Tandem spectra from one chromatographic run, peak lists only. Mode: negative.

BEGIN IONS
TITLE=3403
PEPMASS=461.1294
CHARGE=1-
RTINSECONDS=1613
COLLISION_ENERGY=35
161.070 3
285.069 15
417.225 100
443.203 17
END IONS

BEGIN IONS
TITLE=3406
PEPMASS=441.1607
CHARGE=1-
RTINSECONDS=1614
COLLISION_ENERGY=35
395.221 100
END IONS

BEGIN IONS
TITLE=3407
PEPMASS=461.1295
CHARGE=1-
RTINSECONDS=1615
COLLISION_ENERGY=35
161.029 3
285.080 14
417.215 100
443.185 18
END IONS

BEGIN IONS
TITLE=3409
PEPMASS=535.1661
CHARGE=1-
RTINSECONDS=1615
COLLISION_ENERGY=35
164.030 8
171.099 7
174.954 12
178.862 36
215.121 28
345.248 59
354.974 14
399.231 7
401.244 10
416.979 20
471.413 7
472.351 9
475.265 46
489.361 9
491.326 13
499.370 8
503.174 13
517.297 100
END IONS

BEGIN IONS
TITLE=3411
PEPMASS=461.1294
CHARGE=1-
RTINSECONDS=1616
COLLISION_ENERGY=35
161.015 5
285.127 14
417.300 100
443.277 19
END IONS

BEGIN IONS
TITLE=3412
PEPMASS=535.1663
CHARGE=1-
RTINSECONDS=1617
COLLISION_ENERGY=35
156.910 7
165.103 11
172.896 14
174.956 15
179.023 33
191.122 11
233.011 10
345.224 44
359.159 10
417.384 15
445.346 7
455.207 6
459.369 9
461.185 8
475.331 37
491.243 12
503.197 34
517.298 100
END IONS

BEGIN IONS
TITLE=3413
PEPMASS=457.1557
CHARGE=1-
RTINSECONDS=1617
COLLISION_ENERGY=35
369.236 2
411.099 100
412.979 6
439.375 4
END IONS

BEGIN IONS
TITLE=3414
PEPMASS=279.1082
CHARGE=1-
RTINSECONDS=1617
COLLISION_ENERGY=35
84.962 3
88.973 70
98.900 4
100.967 73
113.000 70
114.938 4
116.990 14
118.973 100
125.084 4
130.882 26
143.026 55
148.819 13
160.986 18
178.962 34
190.864 3
232.887 13
235.074 6
261.067 12
END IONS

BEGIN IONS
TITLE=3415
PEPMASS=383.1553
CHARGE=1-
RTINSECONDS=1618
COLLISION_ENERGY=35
113.039 5
129.104 2
142.991 4
158.986 7
161.051 39
221.181 100
251.085 38
293.285 2
335.203 2
337.232 38
339.264 3
341.173 2
365.289 6
END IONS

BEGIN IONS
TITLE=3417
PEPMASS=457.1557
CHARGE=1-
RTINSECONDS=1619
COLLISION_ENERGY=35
357.244 5
369.164 6
411.193 100
END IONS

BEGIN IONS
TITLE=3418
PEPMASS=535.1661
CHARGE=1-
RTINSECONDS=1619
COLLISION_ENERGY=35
156.813 6
165.064 12
175.119 27
179.061 27
193.107 10
197.065 16
214.957 13
275.013 7
327.231 8
345.336 69
355.168 9
359.271 7
439.146 7
455.288 14
475.294 38
491.078 22
503.302 21
517.286 100
END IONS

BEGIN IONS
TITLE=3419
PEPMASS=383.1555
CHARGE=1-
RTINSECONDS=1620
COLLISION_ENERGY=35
113.007 4
128.955 3
143.056 4
148.997 3
158.993 5
161.047 35
221.145 100
233.169 4
251.154 46
292.875 2
323.122 3
337.268 17
339.169 3
365.158 5
END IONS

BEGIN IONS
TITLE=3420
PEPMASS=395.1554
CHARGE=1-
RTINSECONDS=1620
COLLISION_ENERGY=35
112.881 5
124.961 12
130.938 11
148.920 56
161.044 27
178.941 5
191.095 22
233.121 28
240.957 7
263.177 100
293.160 34
295.103 7
305.087 6
335.064 5
347.238 8
349.163 13
351.070 11
377.097 18
END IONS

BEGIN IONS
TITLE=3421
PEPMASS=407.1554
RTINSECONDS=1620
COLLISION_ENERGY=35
293.307 5
331.270 5
335.249 4
361.194 100
363.046 10
377.290 2
389.172 6
END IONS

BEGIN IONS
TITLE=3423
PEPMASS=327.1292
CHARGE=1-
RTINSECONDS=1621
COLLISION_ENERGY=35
97.024 3
146.985 6
165.080 24
179.227 3
183.166 2
227.090 4
235.045 8
255.260 7
259.109 5
281.188 100
283.055 11
309.006 8
END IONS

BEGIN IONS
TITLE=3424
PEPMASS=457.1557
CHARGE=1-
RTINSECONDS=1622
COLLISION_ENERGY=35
356.907 8
369.351 2
411.061 100
411.703 2
439.214 3
END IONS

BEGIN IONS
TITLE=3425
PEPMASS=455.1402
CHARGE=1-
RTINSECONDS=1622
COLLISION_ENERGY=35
237.068 4
275.061 4
293.195 3
307.294 3
309.151 2
339.155 16
341.041 8
355.097 3
369.114 7
379.171 3
409.162 20
411.262 100
437.291 8
END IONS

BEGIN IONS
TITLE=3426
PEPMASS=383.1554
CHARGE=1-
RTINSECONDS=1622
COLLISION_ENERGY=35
112.978 6
125.016 3
142.996 6
158.991 3
161.013 33
221.061 100
233.183 2
251.130 51
337.058 14
339.090 3
END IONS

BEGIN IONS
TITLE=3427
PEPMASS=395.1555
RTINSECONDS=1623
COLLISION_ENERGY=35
112.963 6
130.916 21
142.961 7
148.992 100
160.982 27
179.186 7
191.049 33
215.052 7
221.005 9
233.150 25
250.908 11
263.171 70
293.178 32
295.015 10
347.273 13
349.248 16
351.198 18
377.274 20
END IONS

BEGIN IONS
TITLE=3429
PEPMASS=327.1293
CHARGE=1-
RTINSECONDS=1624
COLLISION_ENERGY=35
165.022 48
208.253 3
226.981 4
247.282 3
258.992 10
263.160 4
265.163 3
281.209 100
283.175 8
309.139 10
END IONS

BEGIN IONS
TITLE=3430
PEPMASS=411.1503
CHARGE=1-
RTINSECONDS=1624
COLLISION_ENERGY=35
207.164 3
351.182 32
364.205 2
365.254 12
369.200 100
END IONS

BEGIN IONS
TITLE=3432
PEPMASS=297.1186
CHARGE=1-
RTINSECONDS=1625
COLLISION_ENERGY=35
113.106 2
124.985 2
135.124 72
149.053 2
160.879 9
179.047 17
211.000 3
213.213 3
235.137 8
237.157 4
251.180 100
253.177 15
265.042 3
266.919 3
279.210 47
END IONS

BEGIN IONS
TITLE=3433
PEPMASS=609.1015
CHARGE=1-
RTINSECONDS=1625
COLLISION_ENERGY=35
210.986 14
225.012 14
366.250 14
367.201 67
380.266 3
381.119 28
423.242 7
435.207 6
451.255 3
453.246 8
477.239 11
494.329 26
495.160 100
509.097 2
565.166 10
591.374 3
END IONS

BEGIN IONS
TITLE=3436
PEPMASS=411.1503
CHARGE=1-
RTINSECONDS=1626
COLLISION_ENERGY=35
207.106 2
351.184 33
365.312 9
369.279 100
END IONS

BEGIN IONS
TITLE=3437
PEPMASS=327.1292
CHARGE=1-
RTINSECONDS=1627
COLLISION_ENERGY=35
117.106 4
121.073 2
149.992 2
165.047 44
225.083 3
227.029 5
239.151 3
240.975 4
265.335 3
279.127 3
281.196 100
283.045 22
283.889 2
308.971 6
311.824 3
END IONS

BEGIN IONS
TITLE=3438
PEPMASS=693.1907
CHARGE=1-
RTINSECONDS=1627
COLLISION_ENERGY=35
341.242 17
351.162 26
359.218 13
398.420 11
413.184 35
421.261 30
471.233 24
500.476 63
514.312 11
515.081 12
576.328 26
577.190 31
593.394 16
607.436 21
631.483 17
649.039 29
674.421 70
675.386 100
END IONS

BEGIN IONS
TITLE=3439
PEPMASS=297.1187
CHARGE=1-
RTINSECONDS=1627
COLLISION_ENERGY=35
135.030 41
161.050 2
176.905 3
178.850 6
180.995 3
184.984 3
197.099 3
210.793 7
233.068 6
237.081 5
251.106 100
253.251 12
265.136 3
279.114 25
END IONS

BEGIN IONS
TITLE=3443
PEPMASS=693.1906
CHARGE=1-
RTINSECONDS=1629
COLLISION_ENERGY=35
309.036 21
341.255 100
351.070 50
403.118 23
411.389 22
413.205 63
421.089 76
455.297 22
471.114 36
505.139 23
515.153 18
576.457 52
604.467 25
607.564 38
643.745 70
647.044 22
649.455 67
675.667 22
END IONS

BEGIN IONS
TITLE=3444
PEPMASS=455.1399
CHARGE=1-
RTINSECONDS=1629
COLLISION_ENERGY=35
193.053 2
238.210 4
290.050 7
311.746 3
324.842 3
336.392 3
341.140 5
356.081 30
366.149 2
368.193 21
370.107 9
373.190 2
376.376 3
395.941 5
410.380 69
412.107 100
438.086 23
END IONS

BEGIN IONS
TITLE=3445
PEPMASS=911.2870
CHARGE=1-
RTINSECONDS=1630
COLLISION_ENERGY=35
359.260 7
369.255 55
411.141 100
454.954 36
462.521 5
492.516 9
553.384 7
561.120 5
635.297 3
651.572 4
673.183 8
712.473 5
791.191 7
810.978 4
866.962 13
875.188 10
880.512 5
893.506 54
END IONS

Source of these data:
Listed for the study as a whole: Petroselinum crispum, blank sample
Instrument: LTQ-FT (Thermo Fisher Scientific)
Sample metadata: tissue: shoot; organism: Petroselinum crispum; cultivar: Paramount
Dataset: LC-MS analysis of parsley
Accession: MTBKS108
